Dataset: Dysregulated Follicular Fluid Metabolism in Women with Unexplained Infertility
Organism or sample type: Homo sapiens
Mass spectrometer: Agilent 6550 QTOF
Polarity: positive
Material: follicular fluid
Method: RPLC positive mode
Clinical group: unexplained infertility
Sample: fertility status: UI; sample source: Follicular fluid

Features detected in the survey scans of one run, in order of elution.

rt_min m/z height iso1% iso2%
3.99 841.7959 8.4e3 87 -
3.99 215.0854 5.0e3 - -
3.99 452.1034 3.9e3 - -
3.99 759.1754 2.8e3 - -
3.99 731.1824 2.3e3 - -
3.99 697.2445 1.5e3 - -
4.05 725.1706 3.8e3 54 44
4.05 414.1275 2.7e3 - -
4.05 676.2336 2.6e3 62 -
4.05 102.9236 1.9e3 - -
4.05 456.0970 1.7e3 - -
4.05 715.2119 1.6e3 - -
4.05 408.0359 1.4e3 - -
4.05 753.1644 1.3e3 - -
4.10 673.2264 1.7e4 29 12
4.10 137.0449 1.6e4 - -
4.10 175.0129 1.0e4 - -
4.10 450.1057 1.0e4 - -
4.10 413.0977 1.0e4 29 -
4.10 665.2414 7.7e3 60 -
4.10 109.0503 7.6e3 - -
4.10 355.0566 7.1e3 22 -
4.10 709.1999 7.1e3 32 41
4.10 122.0578 6.4e3 - -
4.10 402.0931 5.3e3 - -
4.10 139.0364 4.9e3 - -
4.10 695.2218 4.7e3 - -
4.10 217.0804 4.7e3 - -
4.10 178.0320 4.7e3 - -
4.10 184.9965 4.5e3 - -
4.10 313.0765 4.0e3 - -
4.10 731.2649 3.8e3 52 -
4.10 460.1341 3.7e3 - -
4.10 134.0583 3.5e3 - -
4.10 147.0185 3.3e3 - -
4.10 110.0342 3.0e3 - -
4.10 466.1463 3.0e3 - -
4.10 931.2861 2.9e3 - -
4.10 213.0277 2.7e3 - -
4.10 237.0257 2.5e3 - -
4.10 613.1189 2.4e3 - -
4.10 672.1919 2.3e3 - -
4.10 366.1355 2.2e3 - -
4.10 102.0449 1.6e3 - -
4.10 378.1199 1.6e3 - -
4.10 396.0846 1.4e3 - -
4.10 747.1533 1.4e3 - -
4.15 151.0727 1.5e4 - -
4.15 356.0966 1.2e4 14 -
4.15 152.1043 1.1e4 - -
4.15 337.1155 8.7e3 29 -
4.15 971.3872 8.2e3 92 -
4.15 150.0550 7.0e3 - -
4.15 131.0471 7.0e3 - -
4.15 701.2217 6.9e3 38 -
4.15 103.0526 6.6e3 - -
4.15 173.0541 6.3e3 - -
4.15 133.0003 6.1e3 - -
4.15 994.3753 4.6e3 37 -
4.15 392.0643 3.7e3 - -
4.15 104.0488 3.5e3 - -
4.15 385.0675 3.4e3 - -
4.15 563.2112 3.1e3 58 -
4.15 160.9652 3.1e3 - -
4.15 614.1488 2.9e3 - -
4.15 307.5778 2.6e3 - -
4.15 307.0631 2.2e3 - -
4.15 852.7878 2.1e3 93 -
4.15 106.0642 2.1e3 - -
4.15 713.2145 2.0e3 - -
4.15 310.0471 2.0e3 - -
4.15 397.1199 2.0e3 - -
4.15 683.2283 1.8e3 - -
4.15 343.0207 1.6e3 - -
4.21 327.0268 2.3e3 - -
4.21 380.1153 1.5e3 - -
4.26 378.0787 2.4e3 - -
4.26 414.0462 1.8e3 - -
4.32 110.0949 1.4e4 - -
4.32 420.0630 3.4e3 - -
4.32 853.2102 3.0e3 - -
4.32 303.0941 2.1e3 - -
4.38 105.0350 8.3e3 - -
4.38 402.2065 7.4e3 - -
4.38 443.0047 6.3e3 - -
4.38 360.1961 6.2e3 - -
4.38 150.0890 4.8e3 - -
4.38 445.0019 4.0e3 - -
4.38 187.1415 3.4e3 - -
4.38 314.1765 3.3e3 - -
4.38 293.2385 2.9e3 - -
4.38 138.0917 2.2e3 - -
4.38 472.0033 2.0e3 - -
4.38 160.1303 2.0e3 - -
4.38 171.0175 1.5e3 - -
4.38 478.0206 1.4e3 - -
4.43 182.1256 1.5e4 - -
4.43 199.1275 1.4e4 14 -
4.43 249.1527 1.1e4 - -
4.43 172.1302 5.4e3 - -
4.43 160.0934 5.1e3 - -
4.43 313.1580 4.4e3 - -
4.43 104.1053 2.9e3 - -
4.43 132.0992 2.2e3 - -
4.43 251.0880 2.1e3 - -
4.43 450.2628 1.9e3 - -
4.43 200.0896 1.7e3 - -
4.43 113.1044 1.5e3 - -
4.43 315.0099 1.3e3 - -
4.49 215.1227 7.0e3 - -
4.49 109.0722 4.7e3 - -
4.49 290.1912 3.9e3 - -
4.49 170.0570 2.5e3 - -
4.49 264.1308 2.5e3 - -
4.49 168.0635 2.4e3 - -
4.49 277.1006 2.1e3 - -
4.49 213.1075 1.9e3 - -
4.49 136.5632 1.8e3 - -
4.49 156.0303 1.7e3 - -
4.49 216.1221 1.6e3 - -
4.49 254.1908 1.4e3 - -
4.49 108.0438 1.2e3 - -
4.49 345.1493 1.2e3 - -
4.55 229.1009 8.7e3 - -
4.55 316.1709 7.8e3 - -
4.55 274.1606 7.7e3 - -
4.55 227.1245 6.5e3 - -
4.55 193.0810 6.4e3 - -
4.55 339.2336 5.0e3 - -
4.55 143.0702 3.8e3 - -
4.55 256.1711 3.6e3 - -
4.55 315.2267 3.1e3 - -
4.55 173.0766 2.8e3 - -
4.55 279.1173 2.8e3 - -
4.55 152.0235 2.7e3 - -
4.55 404.2219 2.6e3 - -
4.55 185.1152 2.3e3 - -
4.55 201.1195 2.2e3 - -
4.55 197.1628 2.1e3 - -
4.55 183.1321 2.1e3 - -
4.55 145.0815 2.0e3 - -
4.55 199.0909 1.8e3 - -
4.55 255.1182 1.7e3 - -
4.55 202.1048 1.6e3 - -
4.55 299.1438 1.4e3 - -
4.55 158.1509 1.4e3 - -
4.61 180.0178 1.7e4 14 34
4.61 206.1141 1.2e4 - -
4.61 116.1027 1.2e4 - -
4.61 117.0542 1.2e4 - -
4.61 153.0884 8.5e3 - -
4.61 125.0937 8.2e3 - -
4.61 163.1183 8.0e3 - -
4.61 193.1198 7.7e3 - -
4.61 274.1928 5.4e3 - -
4.61 253.1143 5.2e3 - -
4.61 197.1153 4.1e3 - -
4.61 286.1609 4.1e3 - -
4.61 201.1062 3.5e3 - -
4.61 178.0374 3.3e3 - -
4.61 319.1839 2.9e3 - -
4.61 177.0313 2.5e3 - -
4.61 276.1752 2.5e3 - -
4.61 287.1614 2.3e3 - -
4.61 132.0789 2.1e3 - -
4.61 222.1095 1.8e3 - -
4.61 176.0299 1.7e3 - -
4.61 161.0576 1.7e3 - -
4.61 351.2799 1.6e3 - -
4.61 276.2123 1.6e3 - -
4.61 296.1496 1.5e3 - -
4.61 233.0756 1.4e3 - -
4.67 223.1483 1.3e4 - -
4.67 317.1594 1.0e4 - -
4.67 144.0991 6.3e3 - -
4.67 169.0837 5.0e3 - -
4.67 254.0913 4.3e3 - -
4.67 360.2324 4.1e3 31 -
4.67 214.1423 3.9e3 - -
4.67 243.0804 3.6e3 - -
4.67 186.1101 2.7e3 - -
4.67 268.2072 2.0e3 - -
4.67 168.1068 1.8e3 - -
4.67 211.0925 1.7e3 - -
4.67 306.1851 1.6e3 - -
4.67 315.1749 1.6e3 - -
4.67 306.2218 1.4e3 - -
4.67 410.2687 1.3e3 - -
4.74 404.2583 1.2e4 23 -
4.74 273.1557 9.8e3 - -
4.74 201.1565 8.2e3 - -
4.74 244.1147 7.8e3 - -
4.74 113.0574 7.0e3 - -
4.74 334.2167 6.1e3 21 -
4.74 192.1006 3.7e3 - -
4.74 278.1406 3.6e3 - -
4.74 460.2113 3.3e3 - -
4.74 350.2118 2.1e3 - -
4.74 381.2175 2.0e3 - -
4.74 141.9561 1.8e3 - -
4.74 189.9887 1.6e3 - -
4.74 145.1310 1.5e3 - -
4.74 170.1508 1.4e3 - -
4.74 148.0723 1.3e3 - -
4.74 199.9971 1.2e3 - -
4.74 226.1468 1.2e3 - -
4.79 125.0133 1.6e4 - -
4.79 295.1475 7.9e3 - -
4.79 243.1163 6.5e3 - -
4.79 206.1716 6.2e3 - -
4.79 318.2223 5.9e3 - -
4.79 209.0508 5.6e3 - -
4.79 175.0930 5.0e3 - -
4.79 212.1612 4.4e3 - -
4.79 282.1852 4.3e3 - -
4.79 106.0840 4.3e3 - -
4.79 207.1341 3.9e3 - -
4.79 169.1238 3.5e3 - -
4.79 127.0728 3.3e3 - -
4.79 311.1424 3.2e3 - -
4.79 285.1233 2.8e3 - -
4.79 263.1569 2.7e3 - -
4.79 309.1743 2.6e3 - -
4.79 376.2266 2.3e3 - -
4.79 120.0530 1.9e3 - -
4.79 323.1445 1.7e3 - -
4.79 168.0485 1.6e3 - -
4.79 334.1809 1.3e3 - -
4.86 109.0634 1.4e4 - -
4.86 341.1772 7.5e3 - -
4.86 298.2176 7.3e3 - -
4.86 217.1311 7.0e3 - -
4.86 327.1882 4.6e3 - -
4.86 297.1638 4.6e3 - -
4.86 336.2327 4.4e3 - -
4.86 320.2375 3.4e3 - -
4.86 325.1580 3.4e3 - -
4.86 225.1076 2.8e3 - -
4.86 290.2260 2.5e3 - -
4.86 154.0852 2.4e3 - -
4.86 266.1362 2.1e3 - -
4.86 257.0944 2.0e3 - -
4.86 233.1165 1.9e3 - -
4.86 143.0811 1.8e3 - -
4.86 162.0897 1.6e3 - -
4.93 172.1663 1.7e4 - -
4.93 348.2323 1.1e4 26 -
4.93 273.0915 9.5e3 - -
4.93 167.1095 8.7e3 - -
4.93 365.2241 7.4e3 - -
4.93 320.2011 6.2e3 - -
4.93 191.1399 4.9e3 - -
4.93 274.0815 4.4e3 - -
4.93 187.1087 4.4e3 - -
4.93 253.1382 4.0e3 - -
4.93 279.0349 3.7e3 - -
4.93 181.0816 3.5e3 - -
4.93 144.0544 3.5e3 - -
4.93 193.0085 3.0e3 - -
4.93 196.0944 2.9e3 - -
4.93 186.0631 2.8e3 - -
4.93 222.1438 2.7e3 - -
4.93 171.0981 2.6e3 - -
4.93 239.0794 1.8e3 - -
4.93 130.1201 1.7e3 - -
4.93 147.0417 1.3e3 - -
4.98 302.1106 1.1e4 - -
4.98 244.2227 7.9e3 - -
4.98 287.0621 7.6e3 - -
4.98 268.1508 7.5e3 - -
4.98 329.0724 6.9e3 - -
4.98 216.1557 6.1e3 - -
4.98 131.0674 5.0e3 - -
4.98 221.1129 3.6e3 - -
4.98 258.1284 2.6e3 - -
4.98 164.1059 2.5e3 - -
4.98 424.1654 2.4e3 - -
4.98 401.0901 1.8e3 - -
4.98 366.2341 1.8e3 - -
5.05 390.2431 1.5e4 27 -
5.05 133.0836 1.3e4 - -
5.05 332.2020 1.1e4 - -
5.05 142.1201 1.1e4 - -
5.05 284.1457 8.0e3 - -
5.05 152.1047 6.2e3 - -
5.05 178.0837 5.1e3 - -
5.05 270.1862 5.0e3 - -
5.05 156.1354 4.8e3 - -
5.05 321.1253 4.3e3 - -
5.05 161.0617 4.2e3 - -
5.05 269.1337 3.9e3 - -
5.05 285.1722 3.8e3 - -
5.05 329.2301 3.6e3 - -
5.05 265.1382 3.2e3 - -
5.05 244.1502 3.1e3 - -
5.05 145.0627 2.7e3 - -
5.05 230.1725 2.5e3 - -
5.05 200.1247 2.4e3 - -
5.05 308.7574 1.5e3 - -
5.10 223.1296 1.2e4 - -
5.10 182.1152 9.0e3 - -
5.10 146.1147 7.9e3 - -
5.10 163.0715 7.2e3 - -
5.10 287.1716 6.0e3 - -
5.10 374.2477 5.6e3 - -
5.10 191.1034 5.0e3 - -
5.10 257.1302 4.8e3 - -
5.10 336.1371 4.7e3 - -
5.10 103.0735 3.2e3 - -
5.10 223.0931 2.7e3 - -
5.10 271.1108 2.3e3 - -
5.10 101.0939 2.0e3 - -
5.15 149.0205 1.4e4 - -
5.15 151.1453 1.2e4 - -
5.15 132.9705 1.1e4 - -
5.15 177.0518 9.2e3 - -
5.15 141.0883 8.0e3 - -
5.15 133.0986 7.8e3 - -
5.15 167.1400 7.4e3 - -
5.15 245.0747 7.1e3 - -
5.15 312.2329 6.7e3 - -
5.15 284.2011 6.0e3 - -
5.15 149.1297 5.9e3 - -
5.15 359.2135 5.9e3 - -
5.15 220.1420 5.8e3 - -
5.15 183.1336 5.7e3 - -
5.15 333.1994 5.5e3 - -
5.15 288.1411 4.9e3 - -
5.15 147.0986 4.2e3 - -
5.15 134.9674 4.1e3 - -
5.15 206.0635 4.1e3 - -
5.15 310.1223 4.0e3 - -
5.15 272.1460 3.4e3 - -
5.15 377.1741 3.4e3 - -
5.15 144.1357 3.2e3 - -
5.15 114.0641 2.8e3 - -
5.15 204.1922 2.3e3 - -
5.15 350.2473 1.8e3 - -
5.15 368.1583 1.8e3 - -
5.22 273.1643 1.5e4 - -
5.22 287.1423 1.4e4 - -
5.22 298.1839 1.2e4 - -
5.22 137.0939 1.1e4 - -
5.22 393.2167 8.8e3 - -
5.22 392.2580 8.1e3 28 -
5.22 365.1872 6.5e3 - -
5.22 490.2581 6.4e3 - -
5.22 302.2271 5.1e3 - -
5.22 225.1459 5.0e3 - -
5.22 236.1952 4.9e3 - -
5.22 101.0582 4.8e3 - -
5.22 313.2035 4.1e3 - -
5.22 406.2734 3.7e3 - -
5.22 165.0521 3.5e3 - -
5.22 198.1093 3.5e3 - -
5.22 408.2543 3.2e3 - -
5.22 383.1987 3.0e3 - -
5.22 372.2271 3.0e3 - -
5.22 370.1420 3.0e3 - -
5.22 353.1893 2.9e3 - -
5.22 119.1039 2.8e3 - -
5.22 330.1868 2.7e3 - -
5.22 341.1883 2.6e3 - -
5.22 293.1332 2.5e3 - -
5.22 137.0214 2.3e3 - -
5.22 227.2066 2.2e3 - -
5.22 160.0524 2.2e3 - -
5.22 374.2137 2.0e3 - -
5.22 397.3001 1.9e3 - -
5.22 381.1828 1.8e3 - -
5.28 186.1094 1.5e4 - -
5.28 271.1834 1.2e4 - -
5.28 277.1390 8.1e3 - -
5.28 191.0112 7.9e3 - -
5.28 219.0978 6.0e3 - -
5.28 149.0685 5.5e3 - -
5.28 315.2204 5.5e3 - -
5.28 235.0929 5.5e3 - -
5.28 358.2165 5.4e3 - -
5.28 115.0730 4.8e3 - -
5.28 199.1526 4.7e3 - -
5.28 352.2068 4.7e3 - -
5.28 173.0929 4.7e3 - -
5.28 638.1419 4.6e3 - -
5.28 640.1389 4.4e3 - -
5.28 279.1531 4.4e3 - -
5.28 360.2267 4.1e3 - -
5.28 325.1941 3.8e3 - -
5.28 479.2996 3.6e3 - -
5.28 175.0333 3.6e3 - -
5.28 229.1176 3.3e3 - -
5.28 301.1197 3.2e3 - -
5.28 309.1629 3.1e3 - -
5.28 229.1406 3.1e3 - -
5.28 329.1327 3.1e3 - -
5.28 192.1355 2.8e3 - -
5.28 181.1560 2.6e3 - -
5.28 371.1995 2.5e3 - -
5.28 203.1396 2.5e3 - -
5.28 378.2421 2.2e3 - -
